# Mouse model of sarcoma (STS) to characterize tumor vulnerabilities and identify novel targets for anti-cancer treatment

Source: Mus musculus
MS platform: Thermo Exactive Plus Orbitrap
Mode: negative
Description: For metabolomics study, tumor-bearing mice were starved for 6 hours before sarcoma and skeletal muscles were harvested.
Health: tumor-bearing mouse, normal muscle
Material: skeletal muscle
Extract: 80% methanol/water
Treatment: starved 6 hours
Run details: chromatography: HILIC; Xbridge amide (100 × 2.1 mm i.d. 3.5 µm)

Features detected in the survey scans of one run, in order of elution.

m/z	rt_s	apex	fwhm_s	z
143.992	566	4.9e4	10	-
638.893	566	4.0e4	6	-
534.941	566	2.8e4	7	-
556.946	567	1.0e5	15	-
451.984	567	1.0e5	13	-
166.994	567	8.7e4	19	-
280.969	567	7.5e4	11	-
225.099	567	5.5e4	42	-
630.905	567	5.2e4	7	-
141.054	567	4.8e4	8	-
227.005	567	3.2e4	10	-
362.972	567	3.1e4	12	-
503.005	567	2.8e4	12	-
548.899	567	2.8e4	7	-
350.945	567	2.4e4	6	-
283.029	569	3.1e5	22	1
299.007	569	2.9e5	20	1
200.955	569	2.4e5	20	-
232.966	569	2.4e5	14	-
260.976	569	2.1e5	19	-
314.969	569	1.7e5	17	-
304.940	569	8.0e4	12	-
328.963	569	6.9e4	15	-
354.962	569	6.7e4	14	-
405.025	569	6.2e4	17	-
410.965	569	5.6e4	6	-
486.974	569	4.7e4	12	-
242.965	569	4.0e4	15	-
341.026	569	3.5e4	9	-
435.953	569	3.4e4	7	-
402.918	569	3.4e4	7	-
340.051	569	3.3e4	15	-
385.955	569	3.1e4	5	-
580.906	569	3.0e4	6	-
492.909	569	3.0e4	7	-
325.018	569	2.8e4	10	-
320.914	569	2.7e4	10	-
320.975	569	2.6e4	10	-
476.937	569	2.1e4	8	-
368.920	570	1.6e5	11	-
310.935	570	1.4e5	11	-
256.996	570	1.3e5	16	-
392.938	570	1.1e5	10	-
164.978	570	1.1e5	13	-
338.999	570	1.1e5	20	-
258.987	570	1.0e5	18	-
323.022	570	9.7e4	16	-
240.947	570	8.2e4	12	-
272.958	570	8.1e4	11	-
141.073	570	7.6e4	5	-
201.021	570	6.3e4	34	-
369.022	570	5.9e4	24	-
490.915	570	5.6e4	10	-
248.940	570	5.0e4	13	-
246.959	570	4.5e4	14	-
458.910	570	4.3e4	6	-
142.975	570	3.4e4	20	-
474.884	570	3.2e4	8	-
294.961	570	3.1e4	14	-
288.932	570	3.1e4	9	-
420.933	570	3.0e4	7	-
338.930	570	2.7e4	9	-
353.950	570	2.6e4	8	-
394.934	570	2.6e4	6	-
114.056	570	2.5e4	88	-
276.950	570	2.4e4	10	-
556.888	570	2.4e4	7	-
280.985	570	2.2e4	5	-
263.476	570	2.2e4	26	-
410.907	570	2.1e4	6	-
164.956	570	1.9e4	10	-
362.931	570	1.8e4	8	-
312.931	570	1.8e4	7	-
451.025	570	1.7e4	7	-
172.143	570	1.5e4	65	-
396.984	570	1.4e4	13	-
172.958	571	3.0e5	6	-
182.989	571	1.8e5	14	-
154.947	571	1.5e5	6	-
198.966	571	1.3e5	12	-
294.904	571	6.6e4	11	-
190.955	571	6.4e4	12	-
196.994	571	5.6e4	7	-
408.912	571	5.3e4	10	-
376.907	571	5.2e4	10	-
400.925	571	5.1e4	9	-
174.954	571	5.1e4	5	-
141.038	571	4.9e4	9	-
224.916	571	4.6e4	13	-
404.971	571	4.2e4	10	-
177.983	571	3.9e4	15	-
306.990	571	3.6e4	11	-
268.942	571	3.4e4	10	-
222.943	571	2.9e4	10	-
296.943	571	2.8e4	11	-
356.965	571	2.5e4	6	-
263.097	571	2.5e4	6	-
101.002	571	2.4e4	11	-
306.919	571	2.2e4	7	-
344.935	571	2.1e4	6	-
